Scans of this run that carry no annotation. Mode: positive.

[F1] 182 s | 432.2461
[89.059,990]
[133.085,1000]
[144.079,225]
[167.068,186]
[177.105,281]
[178.123,186]
[188.107,203]
[210.121,157]
[349.178,340]
[371.222,173]
[393.206,307]
[395.211,248]
[430.255,157]
[432.244,216]

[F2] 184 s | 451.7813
[89.060,1000]
[131.062,82]
[133.085,393]
[134.090,144]
[144.078,87]
[177.112,299]
[305.159,110]
[349.183,105]
[405.206,97]
[437.238,91]
[443.265,212]
[449.172,82]
[449.249,249]
[450.233,198]

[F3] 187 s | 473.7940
[87.045,113]
[89.060,1000]
[133.087,836]
[177.112,313]
[194.104,112]
[221.142,143]
[247.136,76]
[305.163,109]
[349.184,89]
[393.207,204]
[437.236,79]
[465.281,142]
[465.782,101]
[472.234,106]

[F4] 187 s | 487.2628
[89.059,83]
[133.085,147]
[134.087,23]
[145.088,27]
[177.114,51]
[239.147,24]
[275.151,22]
[476.271,107]
[476.764,49]
[484.253,211]
[484.758,158]
[485.267,22]
[485.754,21]
[487.262,1000]

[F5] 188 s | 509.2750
[89.059,51]
[133.085,71]
[181.049,806]
[182.052,89]
[199.060,61]
[325.095,58]
[343.105,108]
[449.240,46]
[498.286,102]
[498.784,46]
[506.266,203]
[506.768,136]
[507.268,58]
[509.275,1000]

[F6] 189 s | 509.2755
[89.060,90]
[133.085,56]
[181.050,443]
[182.053,70]
[199.062,24]
[325.092,31]
[343.107,100]
[498.285,110]
[498.789,68]
[499.291,25]
[506.268,208]
[506.768,140]
[507.266,59]
[509.275,1000]

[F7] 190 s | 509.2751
[89.059,131]
[133.088,82]
[177.112,32]
[181.049,357]
[199.060,60]
[343.100,41]
[349.184,30]
[498.285,136]
[498.784,55]
[499.280,35]
[506.267,248]
[506.767,140]
[507.267,57]
[509.275,1000]

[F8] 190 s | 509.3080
[89.060,1000]
[133.085,975]
[134.088,131]
[177.112,577]
[181.049,563]
[189.111,125]
[221.141,144]
[269.148,136]
[343.101,142]
[498.282,207]
[498.786,147]
[506.264,573]
[506.772,325]
[507.263,205]

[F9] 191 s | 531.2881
[89.060,63]
[133.084,68]
[177.112,35]
[393.211,24]
[437.237,34]
[481.266,28]
[513.290,28]
[520.299,63]
[520.799,65]
[528.279,284]
[528.784,153]
[529.223,22]
[529.282,80]
[531.289,1000]

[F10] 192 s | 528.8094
[89.061,616]
[133.088,365]
[177.113,379]
[233.070,173]
[283.173,182]
[343.099,151]
[437.243,324]
[481.257,184]
[493.275,189]
[509.309,178]
[520.297,1000]
[520.797,468]
[521.304,152]
[525.289,238]

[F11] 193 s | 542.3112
[87.045,197]
[89.061,1000]
[133.086,918]
[175.096,144]
[177.114,415]
[269.144,148]
[283.175,152]
[309.188,173]
[327.206,179]
[393.211,141]
[437.237,174]
[481.268,167]
[531.326,147]
[542.310,396]

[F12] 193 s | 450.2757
[80.057,239]
[87.045,173]
[89.061,616]
[102.067,142]
[124.081,505]
[133.085,1000]
[146.093,95]
[153.053,142]
[155.098,256]
[177.111,443]
[221.132,123]
[447.238,95]
[448.225,137]
[450.276,218]

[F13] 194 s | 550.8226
[89.061,956]
[133.063,168]
[133.084,350]
[177.112,466]
[305.156,246]
[393.209,181]
[481.262,241]
[520.298,171]
[525.277,207]
[537.291,205]
[542.314,977]
[542.814,1000]
[549.186,158]
[549.277,599]

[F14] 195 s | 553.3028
[89.057,67]
[133.085,156]
[177.112,59]
[188.101,30]
[481.257,25]
[542.312,112]
[542.817,87]
[543.314,34]
[543.806,29]
[550.292,232]
[550.796,135]
[551.207,38]
[551.317,80]
[553.302,1000]

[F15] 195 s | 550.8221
[89.061,1000]
[101.059,164]
[133.087,635]
[177.112,558]
[221.141,149]
[280.170,244]
[526.290,172]
[542.311,354]
[542.806,339]
[543.310,152]
[548.266,158]
[549.181,164]
[549.251,256]
[549.287,267]

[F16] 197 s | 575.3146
[89.061,54]
[133.085,48]
[177.114,58]
[449.241,25]
[481.257,28]
[525.291,23]
[537.281,24]
[564.322,107]
[564.826,185]
[565.329,41]
[572.308,211]
[572.813,208]
[573.305,64]
[575.316,1000]

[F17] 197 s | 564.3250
[89.061,868]
[101.061,178]
[105.069,104]
[133.087,1000]
[177.112,224]
[258.158,145]
[302.184,126]
[354.725,109]
[437.236,184]
[481.264,122]
[493.264,161]
[525.288,180]
[539.303,102]
[561.292,134]

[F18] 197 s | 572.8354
[89.061,526]
[133.086,799]
[145.085,201]
[177.112,396]
[221.140,160]
[335.179,180]
[354.731,171]
[481.267,305]
[553.345,160]
[561.854,166]
[564.323,1000]
[564.821,446]
[571.280,204]
[571.307,219]

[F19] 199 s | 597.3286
[89.061,33]
[133.087,25]
[423.249,22]
[449.231,25]
[481.264,21]
[525.299,30]
[569.319,26]
[586.339,115]
[586.839,71]
[594.322,186]
[594.824,125]
[595.273,31]
[595.354,81]
[597.328,1000]

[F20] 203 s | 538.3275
[89.061,1000]
[113.058,201]
[133.086,748]
[146.094,142]
[155.099,235]
[177.113,813]
[199.127,346]
[221.137,332]
[243.153,229]
[277.093,161]
[519.278,161]
[535.266,246]
[535.301,278]
[536.319,213]

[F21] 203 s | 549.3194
[87.046,193]
[89.061,1000]
[124.081,186]
[133.087,954]
[144.079,251]
[166.090,667]
[177.111,584]
[188.104,792]
[210.116,681]
[221.142,314]
[254.143,200]
[276.153,176]
[546.293,196]
[547.258,283]

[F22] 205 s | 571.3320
[89.061,390]
[133.087,1000]
[155.102,167]
[166.090,323]
[177.112,294]
[184.075,624]
[188.109,212]
[199.128,180]
[210.118,474]
[232.126,327]
[254.147,151]
[349.199,163]
[568.306,205]
[569.328,247]

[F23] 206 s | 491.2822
[133.088,34]
[177.047,46]
[195.080,31]
[215.124,32]
[222.141,30]
[310.192,30]
[333.171,29]
[445.232,36]
[447.251,36]
[464.149,34]
[473.241,158]
[474.239,41]
[489.267,238]
[491.282,1000]

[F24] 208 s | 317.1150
[97.028,149]
[107.049,716]
[158.997,209]
[165.065,152]
[177.005,277]
[185.039,362]
[189.007,230]
[219.012,213]
[249.022,145]
[251.091,459]
[260.092,149]
[291.043,145]
[315.179,189]
[317.117,1000]

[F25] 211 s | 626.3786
[89.061,118]
[133.085,156]
[177.113,126]
[199.125,46]
[221.138,102]
[243.153,88]
[246.917,58]
[290.924,53]
[393.974,44]
[541.008,76]
[559.021,49]
[622.038,62]
[623.032,1000]
[624.034,335]

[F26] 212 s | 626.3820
[89.058,84]
[133.088,167]
[177.111,171]
[221.137,52]
[228.911,48]
[245.936,63]
[331.954,55]
[477.996,53]
[541.004,101]
[622.030,145]
[623.029,1000]
[623.307,49]
[624.036,333]
[624.334,56]

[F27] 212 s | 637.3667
[89.061,379]
[90.063,342]
[133.087,1000]
[144.079,532]
[146.094,300]
[177.110,226]
[188.105,695]
[210.119,442]
[327.151,247]
[349.214,232]
[575.345,279]
[634.394,458]
[635.254,421]
[635.357,605]

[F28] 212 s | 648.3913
[89.060,897]
[133.087,960]
[144.078,221]
[155.099,261]
[177.111,1000]
[199.129,456]
[221.142,373]
[243.151,228]
[265.163,268]
[637.366,252]
[645.880,463]
[646.347,241]
[646.379,329]
[646.882,162]

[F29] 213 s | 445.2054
[80.056,67]
[83.051,28]
[89.058,38]
[127.075,29]
[133.086,80]
[146.095,54]
[176.102,32]
[177.113,63]
[187.048,28]
[221.140,39]
[275.113,32]
[328.199,31]
[443.227,466]
[445.206,1000]

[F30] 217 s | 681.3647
[177.113,25]
[180.100,19]
[259.134,21]
[335.177,23]
[365.189,20]
[442.221,28]
[493.261,23]
[512.225,25]
[663.341,22]
[678.401,19]
[679.225,36]
[679.262,39]
[679.348,46]
[681.367,1000]

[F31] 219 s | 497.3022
[80.056,118]
[89.060,354]
[133.085,416]
[144.074,104]
[155.101,110]
[166.090,261]
[177.111,281]
[188.100,126]
[215.127,1000]
[216.135,114]
[243.153,125]
[259.151,172]
[479.282,198]
[495.254,194]

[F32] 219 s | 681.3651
[175.089,16]
[177.106,21]
[188.055,17]
[215.132,16]
[236.091,17]
[335.210,17]
[340.076,23]
[358.161,16]
[395.176,20]
[678.396,28]
[679.246,17]
[679.338,49]
[679.385,29]
[681.367,1000]

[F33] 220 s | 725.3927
[133.086,9]
[147.044,11]
[215.127,13]
[275.062,9]
[299.105,9]
[349.191,10]
[351.215,15]
[454.114,9]
[535.156,9]
[537.288,23]
[722.451,14]
[723.303,12]
[723.362,20]
[725.393,1000]

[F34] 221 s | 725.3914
[137.059,13]
[215.128,24]
[265.114,14]
[301.026,12]
[341.198,10]
[369.162,10]
[391.236,14]
[537.280,21]
[622.036,10]
[708.437,13]
[723.278,14]
[723.360,15]
[723.397,15]
[725.393,1000]

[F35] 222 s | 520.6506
[80.054,182]
[87.043,127]
[89.060,854]
[102.068,357]
[124.079,263]
[133.085,1000]
[146.095,148]
[155.099,388]
[166.090,161]
[177.113,870]
[199.125,356]
[221.138,346]
[501.286,137]
[518.275,158]

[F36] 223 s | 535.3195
[89.060,1000]
[124.081,128]
[133.085,1000]
[144.079,292]
[146.096,230]
[155.098,259]
[163.075,134]
[166.090,208]
[177.113,782]
[178.119,121]
[221.136,195]
[532.265,222]
[533.254,716]
[535.320,278]

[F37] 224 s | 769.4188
[184.076,11]
[215.128,21]
[216.134,16]
[300.077,11]
[333.140,13]
[370.191,13]
[443.160,13]
[459.229,11]
[581.327,11]
[765.469,10]
[766.319,10]
[766.446,11]
[767.393,18]
[769.418,1000]

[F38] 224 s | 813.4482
[177.110,15]
[215.125,11]
[216.129,10]
[277.129,11]
[316.155,10]
[421.181,10]
[627.344,10]
[789.884,10]
[809.448,10]
[809.478,10]
[809.529,17]
[811.265,17]
[811.423,16]
[813.443,1000]

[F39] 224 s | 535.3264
[80.053,189]
[89.059,483]
[102.067,472]
[124.081,303]
[131.072,160]
[133.085,1000]
[155.100,441]
[177.113,640]
[199.128,346]
[221.138,441]
[532.284,233]
[533.259,427]
[533.292,392]
[535.330,511]

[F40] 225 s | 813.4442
[215.126,14]
[216.134,16]
[464.255,7]
[625.338,7]
[792.466,14]
[796.174,7]
[809.381,7]
[809.424,14]
[809.492,28]
[810.423,10]
[810.497,24]
[811.400,7]
[811.481,9]
[813.445,1000]

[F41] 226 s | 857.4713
[133.083,11]
[215.130,17]
[216.134,16]
[259.158,15]
[260.155,11]
[422.275,11]
[468.124,11]
[625.327,14]
[669.367,13]
[853.524,15]
[854.524,32]
[855.457,44]
[855.542,11]
[857.469,1000]

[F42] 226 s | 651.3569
[89.058,18]
[184.074,29]
[216.128,14]
[261.154,11]
[275.195,9]
[463.250,13]
[481.791,10]
[531.197,9]
[623.788,10]
[633.407,9]
[648.348,15]
[648.412,17]
[649.340,42]
[651.355,1000]

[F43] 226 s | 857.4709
[215.129,18]
[216.133,8]
[477.176,10]
[481.278,8]
[637.173,8]
[645.292,8]
[669.365,7]
[669.406,9]
[836.488,10]
[853.443,11]
[853.531,18]
[854.506,22]
[855.464,8]
[857.471,1000]

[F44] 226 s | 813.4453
[133.091,14]
[191.108,14]
[215.126,13]
[239.074,14]
[390.153,12]
[395.220,13]
[449.265,20]
[455.196,10]
[625.337,11]
[752.360,10]
[792.477,17]
[810.397,21]
[810.490,26]
[813.445,1000]

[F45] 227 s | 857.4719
[89.062,9]
[133.087,9]
[215.132,28]
[417.147,9]
[435.164,7]
[546.177,7]
[669.368,8]
[670.382,7]
[836.498,9]
[853.518,25]
[854.433,9]
[854.524,27]
[855.477,20]
[857.472,1000]

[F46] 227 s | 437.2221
[89.058,214]
[121.077,90]
[125.098,95]
[133.086,278]
[189.109,106]
[215.129,347]
[277.095,90]
[352.176,154]
[354.195,83]
[420.239,312]
[420.736,100]
[435.241,300]
[435.266,294]
[437.224,1000]

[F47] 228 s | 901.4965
[134.094,7]
[167.074,8]
[177.113,14]
[215.127,24]
[259.152,9]
[301.108,7]
[303.183,8]
[880.518,11]
[897.546,42]
[897.607,7]
[898.472,9]
[898.550,28]
[899.487,18]
[901.496,1000]

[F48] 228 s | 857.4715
[133.083,9]
[177.112,13]
[217.095,10]
[327.064,9]
[417.170,10]
[435.269,9]
[521.287,10]
[537.262,10]
[669.367,11]
[836.509,13]
[853.525,36]
[854.529,17]
[855.465,12]
[857.471,1000]

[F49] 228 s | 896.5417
[89.061,131]
[133.084,199]
[161.123,78]
[177.114,183]
[215.127,727]
[223.141,84]
[259.154,238]
[303.176,141]
[347.209,121]
[473.257,83]
[879.500,86]
[893.322,86]
[894.337,118]
[896.545,1000]

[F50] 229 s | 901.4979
[133.085,8]
[215.128,25]
[233.135,7]
[294.167,8]
[304.191,9]
[880.511,11]
[897.461,10]
[897.544,51]
[898.514,15]
[898.568,16]
[899.444,8]
[899.490,13]
[899.540,9]
[901.498,1000]

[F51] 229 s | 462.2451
[89.059,80]
[121.077,65]
[133.087,165]
[171.106,61]
[185.117,59]
[188.104,59]
[215.129,176]
[374.190,75]
[442.244,89]
[442.750,74]
[459.248,275]
[459.739,178]
[460.248,205]
[462.244,1000]

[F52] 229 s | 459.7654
[121.074,262]
[133.085,488]
[135.070,229]
[177.112,177]
[189.113,460]
[215.127,1000]
[233.067,168]
[359.147,183]
[366.201,244]
[374.180,235]
[442.245,268]
[442.747,283]
[457.234,171]
[458.235,177]

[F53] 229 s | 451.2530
[89.059,378]
[125.095,179]
[133.087,203]
[199.135,184]
[200.149,128]
[215.127,648]
[216.130,187]
[243.073,131]
[271.148,147]
[376.209,259]
[442.250,696]
[442.747,208]
[449.214,344]
[449.251,1000]

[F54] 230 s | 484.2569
[89.060,64]
[133.085,61]
[171.104,28]
[215.131,103]
[216.127,21]
[229.145,45]
[464.255,151]
[464.763,128]
[465.260,36]
[467.283,24]
[481.251,267]
[481.750,242]
[482.251,56]
[484.256,1000]

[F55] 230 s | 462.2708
[89.061,572]
[101.060,502]
[121.077,622]
[133.088,736]
[177.112,387]
[199.134,235]
[215.128,1000]
[216.129,391]
[303.177,295]
[374.684,422]
[442.246,330]
[459.253,797]
[459.744,292]
[460.257,806]

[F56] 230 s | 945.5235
[133.086,24]
[181.051,10]
[215.127,18]
[216.129,10]
[290.177,10]
[367.197,10]
[622.013,8]
[941.480,18]
[941.565,47]
[941.685,8]
[942.562,25]
[943.500,13]
[943.573,8]
[945.525,1000]

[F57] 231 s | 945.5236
[89.059,11]
[133.091,14]
[167.072,11]
[215.128,17]
[216.131,20]
[259.154,17]
[303.173,14]
[361.175,11]
[757.417,22]
[941.527,26]
[941.575,32]
[942.575,19]
[943.570,11]
[945.523,1000]

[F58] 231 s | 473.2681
[89.060,441]
[189.112,415]
[215.127,765]
[216.136,141]
[221.136,183]
[303.175,144]
[398.216,149]
[420.237,193]
[455.231,157]
[464.261,1000]
[464.763,360]
[464.794,172]
[470.730,394]
[471.255,355]

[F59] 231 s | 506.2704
[133.084,59]
[189.110,36]
[215.128,141]
[216.131,34]
[269.142,26]
[303.180,26]
[347.212,26]
[486.276,118]
[486.779,86]
[487.272,29]
[503.269,292]
[503.761,186]
[504.267,85]
[506.270,1000]

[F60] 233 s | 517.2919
[89.062,211]
[133.086,188]
[177.110,222]
[215.127,1000]
[259.157,200]
[420.236,232]
[442.246,196]
[497.287,192]
[508.288,755]
[508.792,352]
[509.288,245]
[514.766,234]
[515.256,300]
[515.285,230]

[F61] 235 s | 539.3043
[144.081,138]
[177.112,175]
[189.113,149]
[197.118,160]
[199.135,193]
[215.128,1000]
[216.129,258]
[259.155,168]
[530.303,573]
[530.809,374]
[536.276,230]
[536.770,241]
[537.268,230]
[537.338,440]

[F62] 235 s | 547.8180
[89.060,145]
[125.094,150]
[133.088,389]
[175.095,148]
[184.074,120]
[215.127,1000]
[486.277,133]
[530.301,594]
[530.802,419]
[531.307,128]
[539.302,247]
[539.809,123]
[545.263,181]
[545.346,180]

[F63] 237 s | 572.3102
[89.060,52]
[133.086,72]
[177.112,66]
[189.112,40]
[215.129,241]
[216.132,45]
[229.144,31]
[552.313,210]
[552.815,85]
[561.316,34]
[569.302,229]
[569.804,140]
[570.303,81]
[572.309,1000]

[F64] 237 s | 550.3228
[89.059,376]
[133.086,407]
[177.113,157]
[199.135,81]
[215.129,1000]
[216.135,83]
[259.154,142]
[347.205,87]
[530.306,156]
[531.294,88]
[541.826,139]
[547.299,478]
[547.810,112]
[548.300,249]

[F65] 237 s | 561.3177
[89.063,252]
[121.073,159]
[125.097,204]
[133.087,539]
[177.109,354]
[215.129,1000]
[216.132,166]
[464.260,157]
[486.270,223]
[486.780,166]
[552.315,953]
[552.803,219]
[558.292,368]
[559.299,276]

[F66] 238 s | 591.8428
[89.059,313]
[133.085,450]
[199.132,221]
[215.127,1000]
[323.178,198]
[571.849,305]
[574.325,486]
[574.829,724]
[575.333,207]
[581.318,237]
[583.323,279]
[589.291,321]
[589.352,358]
[590.329,235]

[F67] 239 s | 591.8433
[87.041,95]
[121.071,124]
[133.087,149]
[149.060,134]
[177.110,121]
[215.129,1000]
[216.132,179]
[259.155,110]
[574.332,172]
[574.830,354]
[583.331,117]
[583.829,149]
[589.323,121]
[591.846,179]

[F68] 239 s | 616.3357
[133.084,60]
[215.127,279]
[245.934,75]
[246.921,59]
[259.155,72]
[393.967,85]
[415.975,58]
[540.004,141]
[558.024,73]
[596.335,96]
[613.328,203]
[613.825,134]
[614.339,95]
[616.334,1000]

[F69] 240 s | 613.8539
[89.061,415]
[133.088,438]
[177.112,235]
[215.129,1000]
[216.129,132]
[229.136,169]
[479.275,167]
[590.287,151]
[596.342,171]
[596.840,272]
[605.341,287]
[611.339,327]
[611.391,164]
[613.858,371]

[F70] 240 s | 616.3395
[89.060,156]
[133.087,90]
[215.129,315]
[221.140,107]
[245.933,88]
[269.939,110]
[393.976,116]
[475.991,132]
[540.009,218]
[596.345,125]
[613.329,286]
[613.835,98]
[614.358,99]
[616.336,1000]

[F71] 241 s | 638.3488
[89.058,81]
[133.087,78]
[199.130,68]
[215.129,339]
[216.128,52]
[259.154,53]
[530.288,45]
[551.799,45]
[618.350,110]
[627.359,71]
[635.358,365]
[635.857,185]
[636.358,223]
[638.347,1000]

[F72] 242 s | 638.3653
[133.087,252]
[135.080,175]
[177.107,193]
[215.127,1000]
[216.130,318]
[303.180,181]
[353.231,211]
[625.367,190]
[629.867,240]
[635.216,205]
[635.346,819]
[635.849,412]
[636.343,525]
[636.368,543]

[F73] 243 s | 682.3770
[133.088,234]
[177.115,105]
[215.130,238]
[353.228,383]
[354.235,92]
[662.383,143]
[663.403,120]
[678.908,88]
[679.295,100]
[679.373,445]
[679.896,194]
[680.394,564]
[680.875,97]
[682.372,1000]

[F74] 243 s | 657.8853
[89.060,720]
[131.070,560]
[133.086,416]
[177.112,496]
[215.124,888]
[259.152,1000]
[283.176,392]
[295.236,488]
[369.190,392]
[561.309,480]
[640.367,488]
[642.380,400]
[655.332,632]
[657.882,808]

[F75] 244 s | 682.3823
[95.082,63]
[171.101,72]
[177.109,113]
[199.136,76]
[215.131,156]
[353.228,261]
[429.193,84]
[640.370,74]
[671.396,121]
[679.371,515]
[679.876,158]
[679.903,154]
[680.377,389]
[682.376,1000]

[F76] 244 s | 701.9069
[89.058,528]
[133.084,387]
[177.110,338]
[197.119,359]
[215.131,556]
[321.211,268]
[370.209,275]
[462.260,260]
[665.896,317]
[693.908,401]
[699.342,317]
[699.431,296]
[700.356,451]
[701.916,1000]

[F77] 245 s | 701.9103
[89.056,461]
[133.088,593]
[233.067,440]
[252.098,461]
[322.120,461]
[370.094,461]
[388.226,440]
[588.243,440]
[610.301,538]
[682.433,582]
[695.401,549]
[698.898,517]
[699.393,956]
[701.900,1000]

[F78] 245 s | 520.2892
[133.086,374]
[177.116,207]
[199.134,438]
[269.124,182]
[335.064,227]
[421.239,197]
[431.217,217]
[505.307,182]
[507.316,187]
[517.230,217]
[517.275,404]
[517.769,197]
[518.271,468]
[520.285,1000]

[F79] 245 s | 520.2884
[109.101,120]
[133.083,247]
[177.111,179]
[229.143,97]
[405.194,106]
[491.232,97]
[500.292,167]
[501.272,135]
[517.272,466]
[517.774,156]
[518.238,143]
[518.297,262]
[518.780,171]
[520.292,1000]

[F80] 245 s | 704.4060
[89.062,553]
[133.088,561]
[167.069,326]
[215.133,864]
[259.155,326]
[311.083,333]
[365.203,364]
[435.203,318]
[672.350,348]
[701.379,644]
[701.907,1000]
[702.327,341]
[702.369,311]
[702.417,545]

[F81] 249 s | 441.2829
[121.064,45]
[133.093,85]
[135.079,55]
[145.083,40]
[227.129,50]
[233.107,52]
[245.150,48]
[263.175,44]
[279.114,43]
[303.098,42]
[352.132,150]
[423.138,73]
[439.233,164]
[441.284,1000]

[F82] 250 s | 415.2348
[97.099,98]
[98.066,84]
[107.084,141]
[113.097,114]
[125.097,198]
[177.119,95]
[187.099,91]
[189.112,389]
[211.138,114]
[220.126,102]
[255.167,91]
[347.226,136]
[413.240,166]
[415.235,1000]

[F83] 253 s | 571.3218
[99.042,267]
[143.107,274]
[160.091,281]
[213.151,267]
[215.128,418]
[243.157,377]
[277.092,281]
[297.188,343]
[300.114,254]
[447.277,274]
[543.800,315]
[568.305,418]
[569.307,1000]
[569.806,377]

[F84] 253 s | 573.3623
[101.059,35]
[133.125,31]
[236.144,31]
[253.173,31]
[263.131,31]
[397.193,33]
[406.859,36]
[410.958,29]
[570.288,42]
[570.331,46]
[571.195,33]
[571.309,244]
[571.797,87]
[573.362,1000]

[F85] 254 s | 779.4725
[117.063,80]
[133.093,84]
[139.097,74]
[165.047,67]
[275.144,70]
[417.240,67]
[455.231,178]
[491.294,85]
[737.864,69]
[775.337,67]
[776.465,89]
[776.930,75]
[777.399,67]
[779.475,1000]

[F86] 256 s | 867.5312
[133.088,48]
[185.048,31]
[227.122,39]
[249.111,36]
[277.133,31]
[510.994,33]
[535.278,33]
[623.168,32]
[710.434,48]
[863.489,58]
[863.542,39]
[864.544,35]
[865.494,71]
[867.531,1000]

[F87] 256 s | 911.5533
[89.062,70]
[223.103,37]
[224.166,37]
[453.241,46]
[518.306,37]
[557.327,34]
[671.798,37]
[733.040,43]
[753.421,38]
[811.440,56]
[907.514,39]
[909.395,44]
[909.543,92]
[911.551,1000]

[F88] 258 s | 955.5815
[218.060,27]
[219.048,32]
[271.106,27]
[277.219,27]
[321.000,27]
[478.103,29]
[584.338,27]
[651.789,26]
[770.929,26]
[885.420,25]
[951.470,28]
[953.518,32]
[953.598,45]
[955.581,1000]

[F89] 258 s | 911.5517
[89.060,63]
[199.128,45]
[215.132,58]
[224.058,39]
[268.053,41]
[289.028,38]
[562.230,51]
[727.977,39]
[907.478,63]
[907.520,60]
[908.521,41]
[909.465,77]
[909.547,113]
[911.552,1000]

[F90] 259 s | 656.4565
[89.058,306]
[199.133,855]
[239.163,1000]
[302.101,393]
[321.240,285]
[327.218,290]
[339.264,312]
[503.327,457]
[504.323,355]
[585.303,269]
[603.399,333]
[653.355,419]
[654.339,532]
[656.464,548]

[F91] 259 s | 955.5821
[133.085,34]
[207.064,34]
[350.676,29]
[510.311,34]
[625.116,30]
[625.261,38]
[662.391,28]
[752.399,28]
[797.456,31]
[951.552,52]
[952.569,33]
[952.648,30]
[953.545,49]
[955.580,1000]
